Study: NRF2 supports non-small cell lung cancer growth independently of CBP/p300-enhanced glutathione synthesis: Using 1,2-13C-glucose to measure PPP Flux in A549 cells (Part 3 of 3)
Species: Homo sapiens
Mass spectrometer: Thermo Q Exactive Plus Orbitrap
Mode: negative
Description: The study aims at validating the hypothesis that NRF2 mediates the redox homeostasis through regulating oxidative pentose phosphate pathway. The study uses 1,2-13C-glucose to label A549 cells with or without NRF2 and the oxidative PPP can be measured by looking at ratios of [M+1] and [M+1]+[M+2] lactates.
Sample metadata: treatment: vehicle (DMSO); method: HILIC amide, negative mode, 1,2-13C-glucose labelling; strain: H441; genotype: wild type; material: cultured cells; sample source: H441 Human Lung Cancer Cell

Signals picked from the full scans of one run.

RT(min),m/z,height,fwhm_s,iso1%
1.24,448.267,9.2e5,2,-
1.24,186.113,8.6e5,8,-
1.24,385.235,3.9e5,2,22
1.24,573.351,3.9e5,2,-
1.24,313.130,3.8e5,7,-
1.24,582.378,3.6e5,2,-
1.24,416.277,3.5e5,2,-
1.25,125.899,1.5e6,12,-
1.25,307.112,1.0e6,2,20
1.25,127.896,5.6e5,24,-
1.25,422.251,5.0e5,2,-
1.25,448.230,4.2e5,2,-
1.25,492.269,3.7e5,2,-
1.25,590.378,3.6e5,2,33
1.25,95.024,3.4e5,6,-
1.25,134.894,2.4e6,1,-
1.25,449.261,7.4e5,2,21
1.25,370.108,6.5e5,2,20
1.25,157.086,3.7e5,46,-
1.26,605.377,1.9e6,2,35
1.26,134.046,1.4e6,42,-
1.26,554.347,4.8e5,2,30
1.26,425.124,4.0e5,3,20
1.27,187.060,2.2e6,7,-
1.27,125.060,5.1e5,8,-
1.27,91.938,3.2e5,6,-
1.27,214.108,1.8e6,6,12
1.28,542.381,2.4e6,4,31
1.28,132.867,5.1e5,5,-
1.28,408.164,4.9e5,13,-
1.28,89.940,6.2e5,10,-
1.28,123.055,3.9e5,34,-
1.29,136.990,6.6e5,7,-
1.30,172.957,8.5e5,5,-
1.30,347.044,5.6e5,7,-
1.30,148.906,4.6e5,3,-
1.30,65.013,3.1e6,7,4
1.30,165.981,6.1e5,6,-
1.30,232.924,3.1e5,6,-
1.31,87.007,3.7e5,3,-
1.31,434.251,4.9e6,4,22
1.31,339.229,8.3e5,5,22
1.32,115.039,1.6e6,2,-
1.32,173.045,1.4e6,4,8
1.32,194.905,1.1e6,5,-
1.32,407.232,4.8e5,4,25
1.32,181.014,3.7e5,4,-
1.34,179.996,4.3e5,4,-
1.34,80.916,4.0e6,1,-
1.34,78.918,2.5e6,1,-
1.35,140.985,4.6e5,15,-
1.36,163.896,8.7e5,12,-
1.36,165.894,8.7e5,11,-
1.36,254.882,4.7e5,12,-
1.36,252.884,3.7e5,12,-
1.38,65.013,2.0e6,7,-
1.38,260.780,8.8e5,7,-
1.38,61.017,4.9e6,2,-
1.38,256.784,9.0e5,7,-
1.38,171.847,1.5e6,11,-
1.38,452.185,1.1e6,11,-
1.38,311.698,4.3e5,7,-
1.38,313.696,4.3e5,7,-
1.39,167.851,3.7e6,10,-
1.39,155.001,2.3e6,63,-
1.39,258.782,1.4e6,7,-
1.39,297.280,3.2e5,63,-
1.39,392.820,1.7e6,11,-
1.39,390.821,1.2e6,11,-
1.39,184.822,5.9e5,9,-
1.39,394.817,5.7e5,10,-
1.40,156.990,5.3e5,54,-
1.41,176.849,4.0e5,8,-
1.42,112.998,9.9e5,5,-
1.42,264.945,3.6e5,3,-
1.42,220.766,3.9e5,12,-
1.42,301.889,3.1e5,11,-
1.42,181.841,8.4e5,9,-
1.42,179.844,8.3e5,9,-
1.42,301.683,6.6e5,10,-
1.42,249.100,3.3e5,8,-
1.43,222.764,7.9e5,12,-
1.44,451.182,5.0e6,12,-
1.44,182.824,1.1e6,9,-
1.44,224.763,5.7e5,12,-
1.44,453.179,4.9e6,12,-
1.44,305.679,4.0e5,10,-
1.45,303.681,7.6e5,10,-
1.45,146.907,5.6e5,2,-
1.46,61.987,2.5e6,2,-
1.46,146.907,4.7e5,1,-
1.47,168.998,7.0e5,10,-
1.47,303.887,3.1e5,10,-
1.48,248.846,3.3e5,5,-
1.48,65.013,1.9e6,5,-
1.48,454.183,1.1e6,11,-
1.49,134.894,1.6e6,3,-
1.49,622.308,4.7e5,12,-
1.49,61.987,2.9e6,2,-
1.49,311.296,3.1e5,118,-
1.50,146.907,5.4e5,3,-
1.50,215.148,4.0e5,7,-
1.51,134.894,1.8e6,4,-
1.52,214.144,3.3e6,8,-
1.52,136.891,5.3e5,12,-
1.52,624.306,4.3e5,12,-
1.52,249.100,3.5e5,13,-
1.52,160.935,3.2e5,18,-
1.54,116.933,3.7e6,6,-
1.54,99.044,7.5e5,6,-
1.54,194.996,3.6e5,8,-
1.54,117.927,1.1e6,5,-
1.54,471.181,9.9e5,6,32
1.55,434.251,2.4e6,5,22
1.55,65.013,2.1e6,1,-
1.56,407.232,4.0e5,5,-
1.57,166.050,2.2e6,5,-
1.57,307.112,4.3e5,12,-
1.57,127.039,3.8e5,14,-
1.59,172.957,6.4e5,6,-
1.59,542.381,1.9e6,8,35
1.59,122.975,1.6e6,16,-
1.59,111.019,1.3e6,5,-
1.59,605.377,4.5e5,6,36
1.59,385.271,4.0e5,15,25
1.60,208.934,3.1e5,13,-
1.61,146.907,6.7e5,31,-
1.61,123.901,1.3e6,4,-
1.61,112.984,6.0e5,29,-
1.62,65.013,2.2e6,15,-
1.62,127.000,1.0e6,25,-
1.62,115.014,8.0e5,5,-
1.63,123.901,1.4e6,8,-
1.63,119.016,8.1e5,28,8
1.63,133.041,4.2e5,17,-
1.63,248.848,3.1e5,2,-
1.63,89.014,1.5e6,1,-
1.63,87.044,1.4e6,9,-
1.63,420.236,4.6e5,9,-
1.63,157.050,3.2e5,14,-
1.64,116.933,3.0e6,5,-
1.64,89.051,4.7e5,17,-
1.65,89.014,2.7e6,1,-
1.66,125.899,5.3e5,9,-
1.67,89.014,4.0e6,1,-
1.67,357.240,1.7e6,10,25
1.67,202.108,3.6e5,15,-
1.67,131.034,9.8e5,12,-
1.68,134.046,1.1e6,4,-
1.68,60.017,4.0e5,2,-
1.68,528.366,3.6e5,14,-
1.69,89.014,4.7e6,3,9
1.69,137.986,6.2e5,2,-
1.70,181.014,9.2e5,7,-
1.70,174.996,6.3e5,14,-
1.70,248.846,3.2e5,5,-
1.70,146.965,2.0e6,15,-
1.71,84.950,3.1e5,16,-
1.73,134.046,9.1e5,1,10
1.74,101.023,3.9e5,8,-
1.75,90.045,5.2e5,4,-
1.75,168.066,1.2e6,12,-
1.75,134.046,9.4e5,1,-
1.75,172.021,7.1e5,25,-
1.75,125.899,4.6e5,4,-
1.75,249.100,3.4e5,5,-
1.76,117.928,1.4e6,9,-
1.77,132.867,6.3e5,8,-
1.77,98.060,4.0e5,17,-
1.77,134.864,3.3e5,7,-
1.77,192.066,3.2e6,19,-
1.77,84.950,3.5e5,2,-
1.78,134.046,9.1e5,2,-
1.79,193.069,4.1e5,14,-
1.79,248.846,3.4e5,4,-
1.79,179.958,4.9e5,7,-
1.79,254.044,5.4e5,5,-
1.80,176.038,1.6e6,22,9
1.80,114.933,8.0e5,6,-
1.80,189.943,4.8e5,6,-
1.80,281.063,3.1e5,5,-
1.80,207.988,3.3e5,10,-
1.81,118.926,4.4e5,9,-
1.81,90.046,4.9e5,2,-
1.82,117.928,1.7e6,5,-
1.82,136.891,7.4e5,5,-
1.83,134.894,2.5e6,1,-
1.83,134.046,1.0e6,4,9
1.83,84.950,3.7e5,7,-
1.83,316.035,3.6e5,15,-
1.83,203.026,2.5e6,20,-
1.83,401.078,1.2e6,12,-
1.83,158.938,9.6e5,16,-
1.83,291.992,5.1e5,5,14
1.83,429.073,3.5e5,11,27
1.83,125.899,3.4e5,1,-
1.84,134.894,2.1e6,2,-
1.84,98.024,6.7e5,7,-
1.84,236.953,8.1e5,4,-
1.85,122.975,1.5e6,24,-
1.85,82.953,1.0e6,21,-
1.85,402.081,3.8e5,6,-
1.85,60.018,3.4e5,4,-
1.85,195.905,6.1e5,6,16
1.85,200.016,5.7e5,20,-
1.85,202.023,5.0e5,21,-
1.85,203.056,4.1e5,15,-
1.85,249.098,3.3e5,4,-
1.86,194.905,4.5e6,5,-
1.87,216.853,4.9e5,4,-
1.88,125.899,4.6e5,4,-
1.88,99.008,4.3e5,6,-
1.88,238.913,7.8e5,5,-
1.88,134.046,8.3e5,2,-
1.89,116.933,2.9e6,3,-
1.89,123.901,1.5e6,9,-
1.89,161.935,8.4e5,13,-
1.89,92.022,6.6e5,18,-
1.90,178.951,3.2e5,22,-
1.91,134.046,8.4e5,3,-
1.91,169.992,3.5e5,34,-
1.91,83.024,3.2e5,20,-
1.91,73.028,6.6e5,68,-
1.92,159.938,1.5e6,13,-
1.92,125.899,5.8e5,4,-
1.92,90.044,4.3e5,2,-
1.93,458.167,6.5e5,8,-
1.93,481.223,4.4e5,10,-
1.94,116.933,2.6e6,5,-
1.94,421.239,1.3e6,10,-
1.94,79.956,5.4e5,13,-
1.94,523.245,3.6e5,11,-
1.96,457.165,2.0e6,10,-
1.96,88.011,4.6e5,23,-
1.96,89.023,3.9e5,20,-
1.96,248.847,3.5e5,14,-
1.97,454.231,4.1e6,10,11
1.97,441.201,4.6e5,12,-
1.97,158.081,3.4e5,17,-
1.97,125.096,7.2e5,7,-
1.97,625.357,3.8e5,8,23
1.97,79.956,5.2e5,3,-
1.97,286.105,3.8e5,5,-
1.97,109.040,3.6e5,23,-
1.97,112.987,3.3e5,17,-
1.98,195.078,1.5e6,6,10
1.98,125.899,5.5e5,3,-
1.98,123.901,1.6e6,8,-
1.98,105.016,3.9e5,10,-
1.99,87.044,3.7e5,6,-
1.99,233.103,2.6e6,5,12
1.99,624.354,9.3e5,9,-
1.99,455.222,7.2e5,9,27
1.99,255.099,5.2e5,6,-
2.00,470.248,6.1e5,9,-
2.00,224.167,5.1e5,5,14
2.00,591.362,4.0e5,10,30
2.00,61.017,4.8e6,3,-
2.00,65.013,2.1e6,2,-
2.00,524.265,5.6e5,5,26
2.01,125.899,5.0e5,2,-
2.01,222.161,6.1e5,5,-
2.02,95.951,7.6e5,15,-
2.02,269.249,4.8e5,120,-
2.03,79.956,4.7e5,1,-
2.03,186.000,4.3e5,3,-
2.03,188.007,4.0e5,3,-
2.03,158.911,1.1e6,38,-
2.03,160.911,9.4e5,39,11
2.04,116.933,2.4e6,5,4
2.04,112.954,4.8e5,14,-
2.04,79.956,4.9e5,3,-
2.06,61.987,2.2e6,44,-
2.06,117.055,3.4e5,7,-
2.06,89.014,3.2e6,2,-
2.06,132.899,7.3e5,1,-
2.06,415.198,6.4e5,3,24
2.06,132.867,1.4e6,1,-
2.06,137.035,1.2e6,6,-
2.07,92.927,3.0e6,1,-
2.07,94.924,2.1e6,1,-
2.07,135.970,1.0e6,65,-
2.07,153.868,5.3e5,7,-
2.08,427.256,5.2e5,3,-
2.08,357.458,3.4e5,3,-
2.08,114.935,4.1e6,3,-
2.08,174.963,7.2e5,4,-
2.08,176.960,3.6e5,4,-
2.09,564.342,2.0e6,4,-
2.09,112.954,4.4e5,3,-
2.09,61.017,4.6e6,8,-
2.09,194.905,2.1e6,2,-
2.09,224.067,1.1e6,4,18
2.09,566.339,5.7e5,4,40
2.09,699.492,5.1e5,3,-
2.09,268.801,3.4e5,6,-
2.09,130.956,3.3e5,2,-
2.09,294.032,1.5e6,4,16
2.09,444.254,4.9e5,5,-
2.09,188.035,4.3e5,5,-
2.09,242.140,4.1e5,5,-
2.10,565.346,6.3e5,4,-
2.10,152.938,1.4e6,9,-
2.10,154.936,5.0e5,5,-
2.11,96.975,8.5e5,17,-
2.11,187.110,4.4e5,4,-
2.12,171.831,9.1e5,24,-
2.12,127.896,6.8e5,21,-
2.12,128.009,5.3e5,4,-
2.13,123.901,4.7e6,6,-
2.13,134.046,2.9e6,3,7
2.13,135.894,2.3e6,10,-
2.13,125.899,1.6e6,6,-
2.13,339.229,1.4e6,6,-
2.13,132.899,1.1e6,57,-
2.13,186.033,9.6e5,2,-
2.13,108.901,7.1e5,4,-
2.13,170.023,3.1e5,5,-
2.13,79.956,4.9e5,4,-
2.13,155.865,3.9e5,22,-
2.14,169.833,1.8e6,24,-
2.14,285.076,6.7e5,9,-
2.14,167.836,1.7e6,25,-
2.14,134.896,5.9e5,11,-
2.14,249.100,5.6e5,7,-
2.14,286.039,5.4e5,5,-
2.14,268.117,4.4e5,2,-
2.14,142.123,1.1e6,4,-
2.15,373.234,4.3e5,3,-
2.16,187.110,1.6e6,4,-
2.16,168.102,5.1e5,5,-
2.16,178.050,1.6e6,9,-
2.17,346.872,3.3e6,24,-
2.17,125.899,1.4e6,2,-
2.17,350.867,5.1e5,12,-
2.17,355.838,6.2e5,34,-
2.18,186.197,1.3e6,3,12
2.18,178.017,4.4e5,10,-
2.18,134.046,2.6e6,5,-
2.19,348.870,2.5e6,27,-
2.19,125.899,1.3e6,5,-
2.19,153.868,5.2e5,26,-
2.19,178.843,5.9e5,21,-
2.19,138.859,3.9e5,21,-
2.21,79.956,5.2e5,12,-
2.21,150.055,3.8e5,4,-
2.22,179.022,3.5e5,5,-
2.22,158.938,1.9e6,51,-
2.22,357.835,5.8e5,39,-
2.23,135.894,2.0e6,2,-
2.23,258.135,1.3e6,3,16
2.25,699.492,6.3e5,3,37
2.25,225.064,3.4e5,7,-
2.25,216.124,5.7e5,2,-
2.25,329.208,3.1e5,3,-
2.26,384.251,2.6e6,3,21
2.26,135.030,6.8e5,6,-
2.26,420.227,3.3e5,2,-
2.26,134.864,4.6e6,57,-
2.26,259.059,6.4e5,9,-
2.27,250.072,7.1e5,7,-
2.27,247.031,4.1e5,10,-
2.27,242.961,5.2e5,20,-
2.28,166.017,4.3e6,38,-
2.28,248.987,5.6e5,105,-
2.28,238.913,4.9e5,24,-
2.28,266.998,4.0e5,9,-
2.29,136.862,1.6e6,63,-
2.29,274.132,7.4e5,12,-
2.29,176.961,4.5e5,18,-
2.29,249.977,1.7e6,173,-
2.29,174.963,1.1e6,20,-
2.29,124.990,9.8e5,21,-
2.29,213.017,4.2e5,23,-
2.30,243.062,9.6e5,7,-
2.30,413.241,3.1e5,4,-
2.30,245.034,1.1e6,9,-
2.30,215.128,6.5e5,2,-
2.30,356.915,4.8e5,22,-
2.31,258.135,1.2e6,2,17
2.31,125.899,1.2e6,14,-
2.31,168.066,6.1e5,10,-
2.31,150.024,3.2e5,6,-
2.31,148.027,7.8e5,6,-
2.31,176.843,6.6e5,25,-
2.32,514.350,2.6e6,5,28
2.32,550.327,5.1e5,5,31
2.32,180.840,4.5e5,22,-
2.32,165.018,4.1e5,44,-
2.32,61.017,3.7e6,4,4
2.32,302.066,1.8e6,7,-
2.32,207.029,7.7e5,3,-
2.32,439.212,5.9e5,3,-
2.32,304.063,5.7e5,6,-
2.32,275.036,5.5e5,41,-
2.32,249.100,4.0e5,9,-
2.32,178.839,3.2e5,23,-
2.33,305.010,4.4e5,47,-
2.34,325.213,1.7e6,3,18
2.34,248.848,3.3e5,2,-
